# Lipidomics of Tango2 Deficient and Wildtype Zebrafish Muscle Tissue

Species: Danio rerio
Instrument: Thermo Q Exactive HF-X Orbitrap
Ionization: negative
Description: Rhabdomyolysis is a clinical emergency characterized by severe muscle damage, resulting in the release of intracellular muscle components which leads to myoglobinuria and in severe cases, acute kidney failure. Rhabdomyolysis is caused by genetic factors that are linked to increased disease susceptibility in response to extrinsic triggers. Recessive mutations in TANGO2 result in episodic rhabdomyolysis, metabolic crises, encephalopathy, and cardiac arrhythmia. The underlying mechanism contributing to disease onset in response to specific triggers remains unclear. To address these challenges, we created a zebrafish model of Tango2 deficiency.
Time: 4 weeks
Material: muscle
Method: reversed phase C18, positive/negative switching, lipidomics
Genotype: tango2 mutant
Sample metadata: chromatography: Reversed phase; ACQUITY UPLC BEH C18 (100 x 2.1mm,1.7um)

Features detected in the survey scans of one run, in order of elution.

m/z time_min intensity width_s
324.9903 14.82 2.4e5 132
322.9931 14.82 2.2e5 11
1427.9969 14.84 1.6e6 41
689.7182 14.84 3.7e5 28
719.4679 14.84 2.8e5 103
1027.8687 14.84 2.8e5 11
379.0000 14.84 2.6e5 40
713.4953 14.86 3.1e5 13
305.0025 14.86 2.5e5 17
323.0124 14.86 2.4e5 45
471.0246 14.88 3.8e5 311
1365.9799 14.88 3.1e5 170
1044.0347 14.88 3.0e5 11
201.8346 14.88 2.8e5 20
339.0063 14.88 2.3e5 35
460.1548 14.88 2.3e5 51
501.0356 14.88 2.2e5 29
434.0260 14.90 3.3e5 102
540.0366 14.90 2.6e5 33
487.0201 14.90 2.6e5 35
412.0125 14.90 2.2e5 23
727.0063 14.93 4.2e5 12
731.5010 14.93 2.2e5 16
612.0396 14.95 2.6e5 48
218.8640 14.97 4.9e5 8
1442.0111 14.97 3.6e5 51
283.0001 14.97 2.3e5 39
1000.0088 14.99 6.8e5 13
739.5105 14.99 3.9e5 11
263.7723 14.99 3.1e5 189
1456.0238 15.04 1.1e6 61
319.8170 15.04 5.2e5 102
361.0091 15.04 3.2e5 68
1468.0284 15.04 2.6e5 16
218.8680 15.06 6.1e5 19
1401.9814 15.06 4.1e5 27
261.7752 15.06 3.4e5 72
725.6430 15.06 2.5e5 12
745.7829 15.08 1.1e6 8
1482.0347 15.08 6.9e5 39
1460.0237 15.08 4.9e5 12
1459.0170 15.08 3.2e5 13
204.9891 15.08 2.7e5 27
999.0733 15.08 2.4e5 11
969.9960 15.11 2.2e6 7
793.6590 15.11 3.2e5 11
1444.9405 15.11 2.4e5 12
923.1637 15.11 2.4e5 17
519.0257 15.13 3.1e5 56
1566.9721 15.13 2.9e5 33
373.0096 15.13 2.8e5 104
375.0061 15.13 2.6e5 25
491.0491 15.15 2.8e5 102
759.7991 15.17 1.1e6 15
549.8466 15.17 2.5e5 19
492.1090 15.17 2.4e5 13
1430.0108 15.19 7.9e5 61
984.0151 15.19 4.8e5 8
301.6742 15.19 3.2e5 15
1068.0722 15.19 3.1e5 9
1483.0441 15.19 3.1e5 40
861.0549 15.19 2.9e5 40
249.9780 15.22 4.4e5 77
1086.0805 15.22 3.1e5 8
209.8336 15.22 2.3e5 9
263.8893 15.24 5.5e5 37
823.0757 15.24 3.8e5 55
283.9455 15.24 2.9e5 24
435.0078 15.24 2.2e5 20
862.6091 15.26 1.3e6 9
863.5025 15.26 7.9e5 13
501.0155 15.26 4.0e5 141
227.7953 15.26 3.4e5 61
1082.0871 15.26 3.1e5 11
861.6013 15.26 3.0e5 31
680.0285 15.26 2.7e5 29
863.5546 15.28 8.2e5 9
218.8635 15.28 3.3e5 27
828.5775 15.28 3.2e5 11
802.5642 15.28 2.9e5 25
861.6215 15.28 2.6e5 24
415.0012 15.28 2.3e5 12
352.8538 15.28 2.3e5 37
491.0311 15.28 2.3e5 7
218.8766 15.31 3.4e5 31
323.0124 15.31 2.2e5 44
303.0057 15.31 2.1e5 15
301.6882 15.33 4.5e5 11
839.0892 15.33 4.5e5 16
1075.0777 15.33 3.9e5 81
745.5620 15.33 3.3e5 25
878.4980 15.33 2.7e5 36
1042.0562 15.35 6.0e5 11
731.7670 15.35 3.7e5 33
864.5520 15.35 3.4e5 13
599.0507 15.35 3.0e5 36
1431.0148 15.37 5.9e5 35
254.9863 15.37 2.4e5 23
218.8729 15.39 5.0e5 11
1423.9688 15.39 2.8e5 11
